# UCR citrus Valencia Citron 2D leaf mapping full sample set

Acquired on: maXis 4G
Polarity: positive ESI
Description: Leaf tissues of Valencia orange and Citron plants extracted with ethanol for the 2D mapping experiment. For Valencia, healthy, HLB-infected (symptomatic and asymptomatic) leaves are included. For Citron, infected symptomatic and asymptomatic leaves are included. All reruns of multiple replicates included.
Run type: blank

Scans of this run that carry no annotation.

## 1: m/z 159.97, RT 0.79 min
++++ (> 50 %): [159.97]
+++ (20–50 %): [90.95,113.96,141.96]
++ (5–20 %): [99.96,108.96,118.94,128.95,130.97,149.98,150.96,156.09,157.58,157.99]

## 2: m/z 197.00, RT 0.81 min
++++ (> 50 %): [155.97,173.98]
++ (5–20 %): [97.10,111.98,129.99,142.95,143.51,150.96,168.22,172.95,175.00,186.93,191.99,192.98]

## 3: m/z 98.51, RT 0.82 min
++++ (> 50 %): [98.51]
+++ (20–50 %): [87.00,96.01]
++ (5–20 %): [86.01,90.94]
+ (≤ 5 %): [82.99,83.87,87.50,88.51,89.49,94.29,95.51,95.96,96.51]

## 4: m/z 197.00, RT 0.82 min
++++ (> 50 %): [173.98]
+++ (20–50 %): [155.97]
++ (5–20 %): [85.06,99.08,117.94,130.96,132.96,133.10,158.00,158.97,168.98,173.96,190.99,197.07]

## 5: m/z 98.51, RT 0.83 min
++++ (> 50 %): [98.51]
+++ (20–50 %): [87.00,96.01]
++ (5–20 %): [89.50,96.51]
+ (≤ 5 %): [87.11,87.50,88.51,95.01,96.09]

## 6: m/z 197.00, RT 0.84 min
++++ (> 50 %): [155.97,173.98]
+++ (20–50 %): [132.96,150.97,174.99]
++ (5–20 %): [109.10,133.00,142.96,186.50,192.00,193.97,193.99,195.12,197.10]

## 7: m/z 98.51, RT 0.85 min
++++ (> 50 %): [96.01,98.51]
+++ (20–50 %): [87.00]
++ (5–20 %): [86.01]
+ (≤ 5 %): [82.49,86.51,87.51,88.00,89.50,89.59,97.01]

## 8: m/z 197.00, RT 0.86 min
++++ (> 50 %): [173.98]
+++ (20–50 %): [155.97]
++ (5–20 %): [90.95,107.96,111.98,116.97,132.96,144.09,148.97,149.99,160.99,174.01,178.08,196.96]

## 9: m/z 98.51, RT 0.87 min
++++ (> 50 %): [87.00,96.01,98.51]
++ (5–20 %): [78.00]
+ (≤ 5 %): [76.98,80.94,87.05,88.80,96.16,96.22,96.51]

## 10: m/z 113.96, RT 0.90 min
++++ (> 50 %): [113.96]
+++ (20–50 %): [90.95]
++ (5–20 %): [92.98,100.00,100.92,100.94,102.50,108.96,114.09]
+ (≤ 5 %): [91.95,92.57,103.00,109.96]

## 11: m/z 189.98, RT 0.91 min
++++ (> 50 %): [121.97,167.96]
+++ (20–50 %): [123.96,144.98,148.95,149.95,166.97]
++ (5–20 %): [105.96,131.96,146.98,168.96]
+ (≤ 5 %): [119.95,135.97,189.98]

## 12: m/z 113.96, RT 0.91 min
++++ (> 50 %): [113.96]
+++ (20–50 %): [90.95]
++ (5–20 %): [82.00,90.50,91.95,92.00,98.94,100.95,102.51,108.96,113.94,113.98,114.04,114.09]

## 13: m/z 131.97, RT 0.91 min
++++ (> 50 %): [121.97]
+++ (20–50 %): [113.96]
++ (5–20 %): [84.96,89.96,92.90,99.00,103.96,108.51,109.03,117.02,119.52,121.95,129.51,131.96]

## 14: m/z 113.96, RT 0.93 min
++++ (> 50 %): [113.96]
+++ (20–50 %): [90.95,108.96]
++ (5–20 %): [91.94,99.02,99.53,102.01,102.51,108.01,114.07,114.09]

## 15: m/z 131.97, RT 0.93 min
++++ (> 50 %): [121.96]
+++ (20–50 %): [113.97,122.97]
++ (5–20 %): [86.94,89.94,99.51,103.00,108.00,117.52,123.77,131.70,131.95,131.97]

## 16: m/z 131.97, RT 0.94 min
++++ (> 50 %): [121.97]
++ (5–20 %): [109.02,109.52,113.97,120.95,122.02,125.96,131.96,132.00,132.10]

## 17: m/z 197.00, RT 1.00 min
++++ (> 50 %): [173.98]
+++ (20–50 %): [132.96,148.98,155.97]
++ (5–20 %): [83.08,133.10,144.96,153.95,155.07,155.95,165.03,168.98,192.00,197.15]

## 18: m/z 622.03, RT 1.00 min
++++ (> 50 %): [622.03]
++ (5–20 %): [146.94,264.93,285.95,290.93,329.96,331.96,333.95,393.98,405.94,415.97,487.57,540.00,564.78]

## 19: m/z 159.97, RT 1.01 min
++++ (> 50 %): [141.96,159.97]
+++ (20–50 %): [117.96,131.97]
++ (5–20 %): [88.93,89.97,90.94,112.96,113.97,115.99,140.95,148.98,150.02,159.99]

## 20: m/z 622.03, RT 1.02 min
++++ (> 50 %): [622.03]
++ (5–20 %): [187.03,225.93,227.46,233.06,287.93,289.94,336.87,391.98,476.00,477.00,487.93,540.00,558.02]

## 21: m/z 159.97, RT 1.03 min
++++ (> 50 %): [159.97]
+++ (20–50 %): [141.96]
++ (5–20 %): [90.95,97.97,113.96,116.97,117.98,130.97,131.98,132.97,135.94,136.96,148.98,153.96]

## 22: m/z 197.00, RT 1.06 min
++++ (> 50 %): [173.98]
+++ (20–50 %): [150.97,155.97]
++ (5–20 %): [116.95,132.96,133.95,144.94,144.96,147.41,151.95,156.99,173.01,173.96,175.99]

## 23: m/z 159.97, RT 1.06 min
++++ (> 50 %): [159.97]
+++ (20–50 %): [141.96]
++ (5–20 %): [89.96,90.94,100.94,106.94,111.95,112.96,115.98,132.96,135.94,138.54,146.96,148.97]

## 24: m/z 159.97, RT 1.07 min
++++ (> 50 %): [141.96,159.97]
+++ (20–50 %): [90.95,128.95]
++ (5–20 %): [112.96,113.96,113.98,130.96,131.98,132.96,136.95,147.54,153.96,158.47]

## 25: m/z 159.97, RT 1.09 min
++++ (> 50 %): [141.96,159.97]
+++ (20–50 %): [113.97]
++ (5–20 %): [97.97,125.96,128.94,131.97,136.95,142.96,146.96,147.97,148.98,149.98,150.97]

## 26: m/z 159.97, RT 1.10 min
++++ (> 50 %): [159.97]
+++ (20–50 %): [113.96,128.95]
++ (5–20 %): [90.94,115.96,115.98,117.96,118.94,131.98,132.96,141.96,146.96,150.96,153.96]

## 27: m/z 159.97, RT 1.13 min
++++ (> 50 %): [159.97]
+++ (20–50 %): [141.96]
++ (5–20 %): [89.94,97.97,99.95,108.96,113.97,123.97,128.95,130.97,131.97,136.54,142.96,146.55]

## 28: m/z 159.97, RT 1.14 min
++++ (> 50 %): [159.97]
++ (5–20 %): [87.95,90.95,99.95,108.95,109.03,113.96,119.94,130.96,131.98,136.95,138.69,141.96]
+ (≤ 5 %): [132.95]

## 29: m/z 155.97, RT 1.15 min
++++ (> 50 %): [131.98,132.96,150.97,155.97]
+++ (20–50 %): [87.08,103.95,109.10,110.98,113.09,113.97,130.00,138.00,139.96,142.07]

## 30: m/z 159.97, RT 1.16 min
++++ (> 50 %): [159.97]
++ (5–20 %): [105.96,113.97,114.94,117.93,118.94,126.04,130.94,134.69,134.88,141.96,142.96,146.55,154.96]

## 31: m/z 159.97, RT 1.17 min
++++ (> 50 %): [141.96,159.97]
+++ (20–50 %): [90.95,113.96,131.97]
++ (5–20 %): [97.97,99.95,129.51,132.99,139.03,146.96,153.95,154.97,156.57]

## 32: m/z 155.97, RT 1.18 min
++++ (> 50 %): [113.96,130.00,150.97,155.97]
+++ (20–50 %): [90.95,109.10,125.01,126.95,131.97,132.05,132.96,143.54,144.03,156.08]

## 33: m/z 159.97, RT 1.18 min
++++ (> 50 %): [159.97]
+++ (20–50 %): [131.97,139.03,141.96,147.96]
++ (5–20 %): [90.95,97.97,106.94,113.96,132.03,135.94,138.50,141.94,146.96]

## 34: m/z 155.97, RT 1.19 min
++++ (> 50 %): [113.96,131.97,132.96,143.54]
+++ (20–50 %): [104.92,111.98,129.99,130.99,137.10,141.01,146.93,150.95,150.97,155.97]

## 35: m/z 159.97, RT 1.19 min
++++ (> 50 %): [141.96,159.97]
+++ (20–50 %): [113.96,159.94]
++ (5–20 %): [97.97,106.94,112.96,129.96,130.97,133.99,140.54,148.55,150.97,153.95]

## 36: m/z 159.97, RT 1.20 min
++++ (> 50 %): [159.97]
+++ (20–50 %): [113.96,141.96]
++ (5–20 %): [88.93,90.95,96.97,100.94,117.96,118.98,131.97,132.97,136.95,137.94,150.95]

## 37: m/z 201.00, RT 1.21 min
++++ (> 50 %): [159.97,177.98]
+++ (20–50 %): [136.95,176.98,201.00]
++ (5–20 %): [128.95,140.01,147.97,168.96,171.99,173.98,177.96,178.98,200.98]

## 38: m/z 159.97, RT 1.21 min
++++ (> 50 %): [159.97]
+++ (20–50 %): [131.98,141.96]
++ (5–20 %): [88.93,97.97,100.94,113.96,119.95,135.94,145.95,146.96,150.98,153.96,154.96]

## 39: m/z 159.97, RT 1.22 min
++++ (> 50 %): [159.97]
+++ (20–50 %): [141.96]
++ (5–20 %): [89.94,90.93,113.96,114.97,118.94,124.96,128.95,129.95,131.97,136.95,139.96,146.96]

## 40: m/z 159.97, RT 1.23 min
++++ (> 50 %): [159.97]
+++ (20–50 %): [113.96,118.94,130.96,141.96]
++ (5–20 %): [75.05,90.95,99.95,108.96,125.96,141.09,144.99,149.09,150.97]

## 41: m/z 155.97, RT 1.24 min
++++ (> 50 %): [131.97,155.97]
+++ (20–50 %): [113.96,125.00,130.00,133.05,149.98]
++ (5–20 %): [91.05,106.99,128.94,129.11,137.10,151.98,152.97]

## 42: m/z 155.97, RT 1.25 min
++++ (> 50 %): [150.97]
+++ (20–50 %): [90.95,109.10,111.98,155.98]
++ (5–20 %): [84.94,109.96,110.10,113.96,142.95,143.29,146.03,149.97,156.13]

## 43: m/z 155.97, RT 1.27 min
++++ (> 50 %): [113.97,129.99]
+++ (20–50 %): [85.06,95.05,111.96,111.98,116.99,125.52,132.96,140.95,145.95,150.96,155.95,155.98]

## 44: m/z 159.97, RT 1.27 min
++++ (> 50 %): [159.97]
+++ (20–50 %): [148.98]
++ (5–20 %): [90.95,100.96,105.03,114.98,115.92,137.55,141.96,142.96,146.95,149.98,150.96,157.98]

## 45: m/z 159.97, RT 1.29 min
++++ (> 50 %): [141.96,159.97]
+++ (20–50 %): [90.95]
++ (5–20 %): [84.96,88.93,112.96,113.96,115.94,116.97,128.95,132.98,146.96,148.98,157.57]

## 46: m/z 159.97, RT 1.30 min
++++ (> 50 %): [159.97]
+++ (20–50 %): [113.96,141.96]
++ (5–20 %): [90.95,97.03,97.97,99.95,102.03,112.96,118.94,131.97,136.95,144.97,148.98]

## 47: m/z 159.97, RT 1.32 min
++++ (> 50 %): [159.97]
+++ (20–50 %): [141.96]
++ (5–20 %): [90.95,99.95,112.95,113.96,118.94,119.02,131.97,134.98,136.95,142.95,146.96,148.97]

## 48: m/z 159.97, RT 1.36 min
++++ (> 50 %): [141.96,159.97]
+++ (20–50 %): [90.95,128.95]
++ (5–20 %): [88.93,97.97,117.92,117.96,130.96,132.96,133.03,135.94,136.95,148.98]

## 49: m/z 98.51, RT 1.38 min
++++ (> 50 %): [98.51]
+++ (20–50 %): [87.00,96.01]
++ (5–20 %): [78.00,86.01]
+ (≤ 5 %): [80.94,86.52,87.07,87.11,87.51,88.01,89.51,90.95]

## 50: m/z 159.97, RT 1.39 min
++++ (> 50 %): [159.97]
+++ (20–50 %): [131.97,141.96,148.98]
++ (5–20 %): [89.94,90.95,99.95,108.95,114.96,127.94,134.53,146.96,149.99,150.96]

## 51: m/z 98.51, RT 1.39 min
++++ (> 50 %): [98.51]
+++ (20–50 %): [87.01,96.01]
+ (≤ 5 %): [78.00,87.50,90.50,95.74,95.96,96.11,96.61,98.68]

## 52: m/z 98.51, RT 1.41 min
++++ (> 50 %): [87.00,98.51]
+++ (20–50 %): [96.01]
++ (5–20 %): [89.50,90.95]
+ (≤ 5 %): [87.51,88.02,88.69]

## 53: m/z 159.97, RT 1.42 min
++++ (> 50 %): [141.96,159.97]
+++ (20–50 %): [128.95]
++ (5–20 %): [89.94,95.09,101.95,101.96,113.96,114.98,128.94,130.96,134.97,141.93,146.95]

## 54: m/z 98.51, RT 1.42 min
++++ (> 50 %): [87.00,98.51]
+++ (20–50 %): [96.01]
++ (5–20 %): [86.01]
+ (≤ 5 %): [87.51,88.95,89.01,90.00,95.01,95.51,96.10,96.14,96.51,97.01]

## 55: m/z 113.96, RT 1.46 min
++++ (> 50 %): [113.96]
+++ (20–50 %): [90.95]
++ (5–20 %): [83.04,89.32,91.00,91.94,92.00,93.00,100.94,102.01,108.96,114.02]

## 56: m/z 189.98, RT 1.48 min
++++ (> 50 %): [121.97,167.96]
+++ (20–50 %): [144.98,148.95,149.95]
++ (5–20 %): [105.96,123.96,131.96,146.98,166.96,168.96]

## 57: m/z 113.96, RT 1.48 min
++++ (> 50 %): [113.96]
+++ (20–50 %): [90.95]
++ (5–20 %): [90.00,97.03,100.01,100.03,100.94,103.50,108.96,110.51,113.92,114.09]

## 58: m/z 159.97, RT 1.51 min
++++ (> 50 %): [159.97]
+++ (20–50 %): [113.96,141.96]
++ (5–20 %): [77.00,90.95,105.96,108.96,115.98,117.96,123.96,128.95,141.94,147.56,148.99]

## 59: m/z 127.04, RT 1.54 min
++++ (> 50 %): [127.04]
++ (5–20 %): [84.94,84.96,99.01,103.52,109.03,113.02,117.01,127.11]
+ (≤ 5 %): [107.94]

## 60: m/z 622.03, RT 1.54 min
++++ (> 50 %): [622.03]
++ (5–20 %): [172.97,243.95,251.04,290.93,332.95,352.94,362.89,540.01]
+ (≤ 5 %): [206.88,233.11,350.94,363.81,400.06]
